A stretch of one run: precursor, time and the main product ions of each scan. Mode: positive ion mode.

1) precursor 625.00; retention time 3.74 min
112.1122 100
506.3308 69
123.0855 50
135.0813 38
477.2306 29
177.0915 28
91.0545 28
451.2166 26
120.0806 23
189.0893 21
319.1722 21
347.1681 21
265.1063 19
136.0787 19
115.0547 19
124.0776 19
375.1914 18
184.0740 18

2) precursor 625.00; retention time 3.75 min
112.1123 100
506.3302 42
135.0816 34
123.0838 34
477.2311 33
451.2162 26
91.0543 24
177.0901 22
109.0688 22
120.0809 21
347.1673 21
184.0745 21
319.1726 20
136.0774 19
126.0553 18
149.0239 17
124.0774 17
189.0887 17

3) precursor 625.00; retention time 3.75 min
112.1124 100
123.0841 27
83.0856 27
91.0545 22
477.2309 22
55.0543 21
135.0805 20
70.0654 17
77.0379 16
319.1747 16
177.0911 15
86.0968 15
451.2175 15
347.1710 14
84.9599 13
126.0551 13
120.0811 13
79.0542 12

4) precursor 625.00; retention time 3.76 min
112.1124 100
477.2308 40
123.0822 29
319.1731 28
135.0813 28
451.2160 27
177.0917 23
184.0744 21
91.0545 21
347.1689 18
120.0813 18
147.0798 16
126.0557 16
189.0886 16
136.0777 16
115.0547 14
320.2222 14
122.0964 13

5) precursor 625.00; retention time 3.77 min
112.1125 100
477.2309 37
319.1731 34
123.0827 34
451.2162 32
135.0811 26
184.0736 22
120.0808 19
91.0547 19
347.1673 18
177.0897 18
109.0672 18
363.1980 16
189.0889 16
320.2215 13
136.0767 13
147.0779 13
126.0562 13

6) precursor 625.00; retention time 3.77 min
112.1125 100
451.2151 36
123.0832 34
135.0818 28
477.2318 27
319.1738 26
184.0736 25
177.0926 22
91.0547 20
347.1694 19
136.0775 17
120.0817 16
189.0889 16
320.2223 16
363.2016 15
122.0970 14
134.0969 14
279.0949 14

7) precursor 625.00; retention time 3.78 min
112.1124 100
451.2173 28
123.0821 27
91.0547 24
135.0814 21
83.0858 20
77.0389 19
184.0747 17
86.0967 17
177.0929 16
55.0543 16
347.1687 15
70.0651 15
120.0807 14
230.0824 14
320.2216 13
79.0546 13
189.0898 13

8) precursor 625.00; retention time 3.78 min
112.1122 100
451.2153 60
123.0828 42
437.2348 38
135.0819 35
230.0823 28
184.0738 28
347.1684 26
91.0546 25
362.2406 23
177.0924 23
109.0692 22
120.0812 22
320.2212 21
189.0894 20
333.1879 19
115.0547 18
136.0775 18

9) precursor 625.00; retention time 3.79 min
112.1122 100
437.2357 92
451.2156 91
123.0818 42
135.0824 38
362.2403 27
347.1675 26
177.0926 25
120.0812 23
230.0822 23
91.0544 22
184.0741 22
320.2219 22
189.0887 21
493.2992 21
438.2377 20
333.1873 20
452.2186 20

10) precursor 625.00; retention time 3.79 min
437.2359 100
451.2157 61
112.1126 52
123.0819 23
438.2393 20
135.0813 16
493.2982 15
120.0810 14
362.2407 14
452.2188 13
91.0546 13
347.1687 13
177.0915 13
439.1593 13
184.0745 12
320.2229 12
333.1881 10
453.2136 10

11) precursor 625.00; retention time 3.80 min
437.2357 100
451.2146 37
112.1124 29
438.2395 20
123.0819 15
362.2413 10
453.2125 9
135.0813 9
439.1591 9
177.0943 9
347.1691 8
120.0808 8
493.2990 8
452.2187 8
91.0549 7
184.0741 7
294.1336 7
333.1858 7

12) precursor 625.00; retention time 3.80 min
437.2360 100
451.2156 23
438.2397 19
112.1123 18
123.0820 9
362.2412 8
453.2118 8
333.1865 6
439.1580 6
135.0815 5
120.0808 5
347.1676 5
91.0546 5
452.2179 5
320.2213 4
133.0872 4
177.0957 4
294.1317 4

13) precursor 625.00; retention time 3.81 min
437.2359 100
438.2397 20
451.2152 16
112.1123 15
362.2406 8
453.2110 7
333.1876 6
123.0816 6
135.0822 4
439.1592 4
120.0808 4
133.0866 4
439.2403 4
91.0545 4
320.2222 4
177.0914 3
452.2205 3
437.4477 3

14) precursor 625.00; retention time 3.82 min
437.2359 100
438.2394 19
112.1126 13
451.2154 13
453.2109 7
362.2410 7
133.0869 5
333.1879 4
135.0811 4
320.2216 4
123.0810 4
439.2417 4
439.1590 4
437.4476 3
120.0808 3
91.0544 3

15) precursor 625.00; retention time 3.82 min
437.2360 100
438.2397 19
112.1125 12
451.2160 10
453.2108 7
362.2409 5
320.2220 5
133.0878 4
123.0817 4
439.1586 4
437.4480 4
439.2415 4
135.0814 3

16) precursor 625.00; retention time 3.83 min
437.2362 100
438.2397 19
112.1124 11
451.2155 9
453.2102 7
320.2221 7
439.1586 4
133.0870 4
437.4479 4
135.0822 4
439.2410 4
123.0824 3

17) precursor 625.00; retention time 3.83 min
437.2359 100
438.2395 19
112.1123 11
451.2153 9
320.2224 8
453.2107 7
439.1577 7
437.4476 4
439.2416 4
133.0874 4
531.2339 4
135.0810 3
152.0590 3

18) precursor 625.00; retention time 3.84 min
437.2360 100
438.2397 20
112.1124 11
439.1581 9
451.2150 8
320.2218 8
453.2104 7
531.2343 5
133.0874 4
437.4479 4
135.0810 3
439.2417 3
123.0819 3

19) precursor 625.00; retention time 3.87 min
437.2361 100
438.2393 19
112.1127 13
451.2154 11
453.2104 7
135.0818 6
123.0827 5
91.0546 4
133.0866 4
120.0810 4
236.1288 4
459.2132 4
439.2413 3
195.1011 3
437.4478 3

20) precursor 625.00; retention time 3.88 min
437.2363 100
112.1127 38
438.2397 20
135.0821 15
451.2160 14
91.0546 13
123.0830 13
120.0812 12
236.1304 11
459.2127 9
195.1009 9
320.2224 9
122.0974 9
108.0814 8
109.0687 8
453.2124 8
192.1024 7
136.0773 7

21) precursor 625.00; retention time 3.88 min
112.1122 100
437.2355 85
91.0545 40
135.0813 38
123.0819 35
120.0807 30
192.1017 30
459.2119 25
108.0812 24
216.0663 24
97.0745 24
320.2216 23
236.1305 23
122.0964 23
115.0543 22
195.1006 20
150.0928 19
438.2392 19

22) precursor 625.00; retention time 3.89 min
112.1125 100
91.0545 43
192.1025 43
135.0812 42
123.0825 34
120.0806 31
437.2352 30
320.2221 27
459.2134 27
216.0667 24
449.2014 24
122.0965 23
108.0813 22
177.0910 22
150.0922 22
115.0547 21
507.3163 19
136.0769 18

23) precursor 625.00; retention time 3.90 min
112.1123 100
192.1023 50
91.0545 45
135.0811 44
459.2129 43
123.0824 34
120.0811 32
216.0661 27
122.0969 26
320.2225 25
108.0809 25
449.2006 25
115.0542 22
177.0915 21
150.0918 21
507.3156 21
77.0388 19
136.0771 19

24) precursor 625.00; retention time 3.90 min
112.1123 100
459.2132 81
192.1023 55
135.0811 48
91.0546 44
123.0824 31
320.2213 29
216.0664 28
120.0809 28
150.0919 26
108.0806 24
507.3141 24
109.0697 24
449.2002 23
465.1743 23
122.0968 23
460.2163 22
115.0544 21

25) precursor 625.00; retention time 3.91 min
112.1123 100
459.2125 86
192.1022 60
91.0549 45
135.0809 41
507.3148 35
123.0820 33
320.2223 30
150.0923 30
216.0666 28
460.2154 24
120.0808 24
465.1752 24
108.0813 23
122.0972 23
177.0918 23
521.2573 22
184.0742 21

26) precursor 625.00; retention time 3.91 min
112.1125 100
192.1023 69
459.2133 64
507.3154 54
91.0546 42
135.0816 37
150.0919 32
320.2213 31
123.0815 30
216.0661 27
521.2579 27
465.1744 24
122.0966 24
268.1345 24
177.0929 24
373.1759 24
108.0815 24
115.0548 22

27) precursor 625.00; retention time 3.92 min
112.1124 100
192.1025 76
507.3148 58
91.0547 49
459.2133 38
123.0826 38
320.2220 35
135.0812 35
150.0924 34
268.1349 28
373.1755 28
216.0662 28
521.2559 28
465.1736 27
122.0969 25
120.0811 24
115.0549 23
184.0743 23

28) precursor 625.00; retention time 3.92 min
112.1125 100
192.1022 68
91.0546 54
507.3150 54
320.2213 34
123.0818 34
216.0664 31
150.0921 31
135.0822 30
373.1764 29
521.2572 27
465.1744 26
268.1344 24
184.0744 23
120.0810 21
619.4163 21
177.0920 21
108.0811 20

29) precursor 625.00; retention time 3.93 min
112.1123 100
91.0544 61
192.1025 56
507.3153 38
123.0818 33
216.0665 31
320.2216 31
135.0810 27
521.2583 27
150.0921 25
619.4164 25
465.1745 24
395.2159 23
184.0741 20
165.0699 20
177.0921 20
115.0543 20
373.1774 19

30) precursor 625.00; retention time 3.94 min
112.1124 100
91.0546 57
216.0658 42
619.4147 35
507.3152 33
192.1027 33
320.2214 30
123.0818 29
521.2565 28
395.2148 27
135.0804 27
465.1740 24
184.0741 21
177.0926 20
165.0703 19
115.0548 18
120.0816 17
150.0916 17

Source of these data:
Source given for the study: cover crops
Method: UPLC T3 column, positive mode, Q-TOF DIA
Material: root exudate
Setting: hydroponic
Dataset: CoverCrop RootExudates LCMS/MS DIA
MassIVE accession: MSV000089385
